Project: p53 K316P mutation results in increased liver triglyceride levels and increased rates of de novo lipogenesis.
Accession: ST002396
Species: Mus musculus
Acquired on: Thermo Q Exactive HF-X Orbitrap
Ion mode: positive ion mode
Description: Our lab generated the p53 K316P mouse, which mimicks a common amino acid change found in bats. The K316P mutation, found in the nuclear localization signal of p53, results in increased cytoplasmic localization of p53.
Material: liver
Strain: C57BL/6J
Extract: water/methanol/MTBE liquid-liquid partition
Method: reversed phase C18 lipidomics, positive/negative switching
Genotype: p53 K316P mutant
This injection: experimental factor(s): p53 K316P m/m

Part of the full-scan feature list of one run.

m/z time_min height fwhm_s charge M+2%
820.7398 14.90 4.8e6 72 - -
597.4886 14.90 4.3e6 12 - -
550.6288 14.90 4.1e6 7 - -
369.4286 14.90 3.6e6 11 - -
268.2635 14.90 1.7e6 5 - -
1153.0112 14.93 1.0e7 21 1 -
1126.9982 14.93 9.0e6 8 1 -
1769.5576 14.93 8.7e6 11 - -
1794.5772 14.93 8.1e6 4 - -
1100.9795 14.93 7.3e6 17 1 -
651.5344 14.93 5.6e6 16 1 -
740.6760 14.93 5.3e6 7 1 -
811.7554 14.93 4.9e6 7 - -
1820.5870 14.93 4.7e6 8 - -
1013.9292 14.93 2.9e6 7 - -
521.4572 14.93 2.4e6 5 - -
951.7780 14.95 3.1e7 5 1 21
1870.5053 14.95 3.0e7 5 1 96
1000.9305 14.95 2.6e7 7 1 -
789.7692 14.95 1.8e7 5 1 -
1014.9430 14.95 1.8e7 7 1 -
915.8275 14.95 1.2e7 11 - -
806.7948 14.95 6.9e6 4 - -
1179.0271 14.95 5.8e6 17 - -
663.4546 14.95 4.1e6 11 - -
971.8790 14.95 3.8e6 8 - -
1822.6030 14.97 1.6e7 6 1 67
939.8397 14.97 1.6e7 12 - -
895.8144 14.97 1.3e7 4 1 -
780.7817 14.97 1.1e7 5 - -
1843.6660 14.97 7.6e6 9 1 -
1738.5881 14.97 7.5e6 9 - -
1817.6488 15.00 2.6e7 8 1 80
1796.5887 15.00 1.9e7 12 1 89
869.7955 15.00 9.7e6 13 1 -
1809.5398 15.00 8.3e6 7 - -
990.9362 15.00 7.2e6 16 - -
861.7923 15.04 1.9e7 7 - -
218.6942 15.04 1.2e7 5 - -
341.3049 15.04 7.4e6 9 - -
1770.5696 15.06 2.8e7 9 1 84
899.7459 15.06 2.7e7 10 1 27
1744.5570 15.06 2.7e7 11 1 64
553.5098 15.06 2.7e7 8 1 -
1718.5386 15.06 1.6e7 5 1 75
683.5982 15.06 3.6e6 25 - -
962.9110 15.08 2.7e7 12 1 21
922.8778 15.08 1.5e7 6 1 -
912.8434 15.08 1.2e7 13 - -
936.8901 15.08 1.1e7 8 1 -
1943.5242 15.08 9.9e6 5 1 -
873.7307 15.08 9.6e6 8 - -
941.8407 15.08 5.8e6 5 - -
860.7689 15.08 3.9e6 13 - -
988.9282 15.11 2.8e7 17 1 -
886.8264 15.11 8.6e6 5 - -
1184.8422 15.11 6.4e6 81 - -
1127.9974 15.11 6.1e6 8 - -
920.7715 15.11 5.7e6 32 - -
625.5196 15.11 4.7e6 33 - -
894.7549 15.11 4.3e6 141 - -
948.8031 15.11 4.3e6 14 - -
663.4546 15.11 3.2e6 42 - -
1180.0304 15.11 3.0e6 10 - -
1040.9611 15.11 2.9e6 13 - -
1717.5264 15.11 2.8e6 6 - -
340.3941 15.11 2.3e6 147 - -
907.7729 15.13 2.2e7 14 1 -
383.3673 15.13 9.3e6 6 - -
988.8412 15.13 5.3e6 10 - -
1882.5580 15.13 4.8e6 6 1 -
1032.8988 15.13 4.6e6 8 - -
1768.5469 15.13 4.1e6 9 1 -
977.7920 15.13 3.8e6 8 1 -
826.7766 15.13 3.5e6 10 - -
1026.9420 15.13 2.9e6 13 - -
559.5456 15.13 2.8e6 5 - -
924.7489 15.13 2.6e6 26 - -
929.7555 15.13 1.8e6 9 - -
632.6323 15.13 1.6e6 12 - -
1034.9091 15.15 7.3e6 13 1 -
671.5978 15.15 5.6e6 8 - -
1742.5386 15.15 4.2e6 6 1 -
240.2324 15.15 3.2e6 6 - -
1784.5888 15.15 2.9e6 8 1 -
788.6115 15.15 1.9e6 131 - -
1129.0111 15.17 2.7e7 14 - -
617.5511 15.17 1.9e7 9 1 -
949.8197 15.17 1.8e7 9 1 35
853.7293 15.17 1.1e7 27 1 -
877.7283 15.17 9.8e6 34 - -
845.7967 15.17 7.7e6 8 1 -
939.7784 15.17 7.6e6 7 1 -
829.7278 15.17 7.5e6 9 1 -
996.8963 15.17 5.5e6 21 1 -
1134.9711 15.17 4.9e6 17 - -
597.4889 15.17 4.9e6 16 - -
643.6024 15.17 4.6e6 8 - -
965.7939 15.17 4.6e6 5 1 -
1107.9512 15.17 4.3e6 9 1 -
